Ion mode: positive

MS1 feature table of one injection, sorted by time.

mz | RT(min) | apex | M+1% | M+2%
102.011 | 2.11 | 3.1e1 | - | -
130.964 | 2.12 | 7.0e1 | 10 | -
113.962 | 2.14 | 1.2e2 | - | -
130.005 | 2.15 | 3.8e1 | - | -
180.084 | 2.18 | 1.3e2 | - | -
124.038 | 2.19 | 5.8e1 | - | -
186.952 | 2.19 | 4.6e1 | - | -
318.049 | 2.22 | 1.1e2 | - | -
412.000 | 2.22 | 4.6e1 | - | -
720.046 | 2.22 | 9.3e1 | - | -
931.042 | 2.22 | 8.5e1 | - | -
380.985 | 2.22 | 2.8e1 | - | -
670.135 | 2.23 | 1.2e2 | 42 | -
1466.139 | 2.23 | 5.9e1 | - | -
851.087 | 2.23 | 5.7e1 | - | -
723.055 | 2.23 | 5.1e1 | - | -
684.162 | 2.23 | 5.0e1 | 31 | -
456.146 | 2.23 | 4.6e1 | - | -
1517.144 | 2.23 | 4.5e1 | - | -
1430.258 | 2.23 | 4.4e1 | - | -
1511.223 | 2.23 | 3.7e1 | 97 | -
1413.234 | 2.24 | 1.6e2 | 59 | 59
1493.185 | 2.24 | 1.2e2 | 64 | 60
689.099 | 2.24 | 1.1e2 | - | -
587.179 | 2.24 | 8.3e1 | - | -
1064.152 | 2.24 | 7.7e1 | - | -
1788.269 | 2.24 | 7.2e1 | - | -
1786.271 | 2.24 | 6.9e1 | - | -
1093.109 | 2.24 | 6.5e1 | - | -
1868.214 | 2.24 | 5.9e1 | - | -
1867.235 | 2.24 | 4.7e1 | - | -
276.081 | 2.24 | 4.5e1 | - | -
1706.319 | 2.24 | 3.6e1 | - | -
1573.136 | 2.24 | 3.3e1 | - | -
1057.204 | 2.24 | 3.3e1 | - | -
1883.271 | 2.24 | 3.2e1 | - | -
1803.298 | 2.24 | 3.1e1 | 90 | -
1839.164 | 2.24 | 2.8e1 | - | -
132.377 | 2.25 | 1.2e2 | - | -
705.088 | 2.25 | 1.0e2 | - | -
1467.153 | 2.25 | 9.5e1 | 68 | 50
1093.090 | 2.25 | 7.6e1 | - | -
145.047 | 2.25 | 7.6e1 | - | -
932.041 | 2.25 | 4.2e1 | - | -
1841.196 | 2.25 | 4.2e1 | - | -
1546.094 | 2.25 | 4.1e1 | 146 | -
707.084 | 2.25 | 2.9e1 | - | -
1304.081 | 2.25 | 2.9e1 | - | -
1601.237 | 2.25 | 2.9e1 | - | -
1747.278 | 2.25 | 2.8e1 | - | -
1144.105 | 2.26 | 1.2e2 | - | -
1225.142 | 2.26 | 3.6e1 | - | -
801.003 | 2.26 | 3.2e1 | - | -
590.016 | 2.27 | 1.0e2 | - | -
692.097 | 2.27 | 5.5e1 | - | -
316.079 | 2.27 | 4.6e1 | - | -
315.993 | 2.27 | 1.6e2 | - | -
348.011 | 2.28 | 1.5e2 | 32 | -
426.956 | 2.28 | 5.0e1 | - | -
468.992 | 2.28 | 3.4e1 | - | -
426.965 | 2.29 | 3.5e1 | - | -
540.114 | 2.31 | 6.6e1 | - | -
186.953 | 2.33 | 4.4e1 | - | -
157.998 | 2.34 | 7.4e1 | - | -
146.057 | 2.36 | 1.5e2 | - | -
130.007 | 2.38 | 3.9e1 | - | -
180.063 | 2.41 | 7.5e1 | - | -
186.955 | 2.41 | 5.3e1 | - | -
164.068 | 2.43 | 7.1e1 | - | -
192.062 | 2.43 | 4.6e1 | - | -
125.021 | 2.44 | 4.7e1 | - | -
357.990 | 2.45 | 6.1e1 | - | -
138.053 | 2.45 | 4.9e1 | - | -
186.953 | 2.49 | 5.9e1 | - | -
127.036 | 2.53 | 1.0e2 | - | -
327.040 | 2.53 | 6.2e1 | - | -
385.100 | 2.54 | 4.1e1 | - | -
223.048 | 2.54 | 3.4e1 | - | -
131.047 | 2.56 | 4.3e1 | - | -
178.045 | 2.56 | 3.2e1 | - | -
167.086 | 2.57 | 9.1e1 | - | -
485.201 | 2.57 | 5.0e1 | - | -
130.964 | 2.60 | 7.0e1 | 13 | -
158.077 | 2.63 | 9.7e1 | - | -
358.082 | 2.64 | 3.9e1 | - | -
342.109 | 2.65 | 3.2e1 | - | -
162.052 | 2.67 | 4.4e1 | - | -
220.113 | 2.71 | 6.4e1 | - | -
228.048 | 2.75 | 4.9e1 | - | -
182.041 | 2.75 | 4.2e1 | - | -
130.964 | 2.77 | 7.4e1 | - | -
238.089 | 2.83 | 1.0e2 | - | -
188.106 | 2.83 | 1.0e2 | - | -
453.046 | 2.83 | 4.9e1 | - | -
355.102 | 2.86 | 5.0e1 | - | -
128.949 | 2.88 | 6.9e1 | - | -
192.138 | 2.90 | 1.2e2 | - | -
146.060 | 2.93 | 1.1e2 | - | -
141.956 | 2.95 | 8.9e1 | 13 | -
186.952 | 2.98 | 5.5e1 | - | -
239.141 | 3.03 | 2.9e1 | - | -
186.955 | 3.05 | 6.2e1 | - | -
298.090 | 3.06 | 5.7e1 | - | -
162.038 | 3.08 | 5.3e1 | - | -
130.006 | 3.08 | 5.0e1 | - | -
474.963 | 3.08 | 3.0e1 | - | -
395.007 | 3.09 | 7.5e1 | - | -
324.089 | 3.09 | 6.8e1 | - | -
180.049 | 3.09 | 5.6e1 | - | -
446.009 | 3.09 | 6.6e1 | - | -
598.265 | 3.14 | 6.6e1 | - | -
130.006 | 3.14 | 4.9e1 | - | -
332.025 | 3.15 | 4.0e1 | - | -
382.011 | 3.20 | 3.6e1 | - | -
339.983 | 3.20 | 4.2e1 | - | -
191.031 | 3.22 | 1.1e2 | - | -
205.093 | 3.24 | 1.5e2 | - | -
186.951 | 3.26 | 5.7e1 | - | -
131.047 | 3.27 | 5.4e1 | - | -
102.012 | 3.27 | 4.4e1 | - | -
154.987 | 3.32 | 3.0e1 | - | -
548.021 | 3.35 | 1.5e2 | - | -
467.060 | 3.35 | 1.1e2 | 36 | -
498.152 | 3.36 | 1.3e2 | 31 | -
381.132 | 3.36 | 9.2e1 | - | -
184.113 | 3.36 | 8.1e1 | - | -
494.106 | 3.36 | 7.2e1 | - | -
239.043 | 3.36 | 5.7e1 | - | -
352.085 | 3.36 | 3.3e1 | - | -
518.053 | 3.36 | 2.8e1 | - | -
208.058 | 3.37 | 1.5e2 | - | -
817.155 | 3.37 | 1.5e2 | - | -
393.060 | 3.37 | 7.0e1 | - | -
449.061 | 3.37 | 6.2e1 | - | -
336.110 | 3.37 | 4.5e1 | - | -
367.088 | 3.37 | 3.2e1 | - | -
391.080 | 3.37 | 3.0e1 | - | -
259.117 | 3.37 | 4.2e1 | - | -
351.096 | 3.37 | 3.9e1 | - | -
393.066 | 3.38 | 7.2e1 | - | -
404.145 | 3.42 | 4.8e1 | - | -
186.956 | 3.46 | 4.7e1 | - | -
130.064 | 3.46 | 3.9e1 | - | -
369.109 | 3.48 | 6.2e1 | - | -
457.103 | 3.52 | 3.8e1 | - | -
193.045 | 3.55 | 1.3e2 | - | -
355.095 | 3.55 | 5.0e1 | - | -
757.208 | 3.55 | 2.9e1 | - | -
279.127 | 3.57 | 1.4e2 | - | -
186.954 | 3.57 | 5.5e1 | - | -
539.115 | 3.61 | 3.2e1 | - | -
277.161 | 3.62 | 5.5e1 | - | -
158.000 | 3.67 | 1.1e2 | - | -
128.949 | 3.70 | 7.0e1 | - | -
369.108 | 3.70 | 6.2e1 | - | -
125.021 | 3.70 | 4.0e1 | - | -
113.962 | 3.72 | 1.4e2 | - | -
111.978 | 3.72 | 3.0e1 | - | -
433.101 | 3.74 | 1.2e2 | 36 | -
596.154 | 3.74 | 6.1e1 | - | -
422.128 | 3.75 | 3.6e1 | - | -
364.116 | 3.75 | 9.0e1 | - | -
372.105 | 3.75 | 2.9e1 | - | -
182.060 | 3.76 | 5.8e1 | - | -
516.164 | 3.80 | 5.6e1 | - | -
373.110 | 3.82 | 5.3e1 | - | -
826.147 | 3.83 | 1.5e2 | - | -
487.042 | 3.83 | 1.5e2 | 27 | -
673.110 | 3.83 | 1.3e2 | - | -
800.190 | 3.83 | 1.1e2 | - | -
418.160 | 3.83 | 9.0e1 | - | -
549.168 | 3.83 | 7.9e1 | - | -
432.172 | 3.83 | 7.6e1 | - | -
207.413 | 3.83 | 7.4e1 | - | -
792.230 | 3.83 | 7.0e1 | - | -
369.107 | 3.83 | 5.8e1 | - | -
325.105 | 3.83 | 5.6e1 | - | -
811.192 | 3.83 | 5.4e1 | - | -
599.141 | 3.83 | 5.3e1 | - | -
993.234 | 3.83 | 5.2e1 | - | -
675.115 | 3.83 | 5.1e1 | - | -
801.689 | 3.83 | 4.4e1 | - | -
994.254 | 3.83 | 3.4e1 | - | -
662.103 | 3.83 | 3.4e1 | - | -
409.101 | 3.84 | 1.4e2 | - | -
175.034 | 3.84 | 1.1e2 | 19 | -
602.075 | 3.84 | 7.7e1 | - | -
378.017 | 3.84 | 7.0e1 | - | -
449.047 | 3.84 | 5.8e1 | - | -
482.040 | 3.84 | 3.9e1 | - | -
774.228 | 3.84 | 3.3e1 | - | -
919.107 | 3.86 | 5.3e1 | - | -
385.106 | 3.86 | 4.2e1 | - | -
595.159 | 3.86 | 3.9e1 | - | -
308.105 | 3.87 | 5.4e1 | - | -
186.957 | 3.87 | 4.2e1 | - | -
415.103 | 3.87 | 3.8e1 | - | -
757.207 | 3.88 | 1.1e2 | - | -
877.176 | 3.88 | 7.0e1 | - | -
319.138 | 3.88 | 6.0e1 | - | -
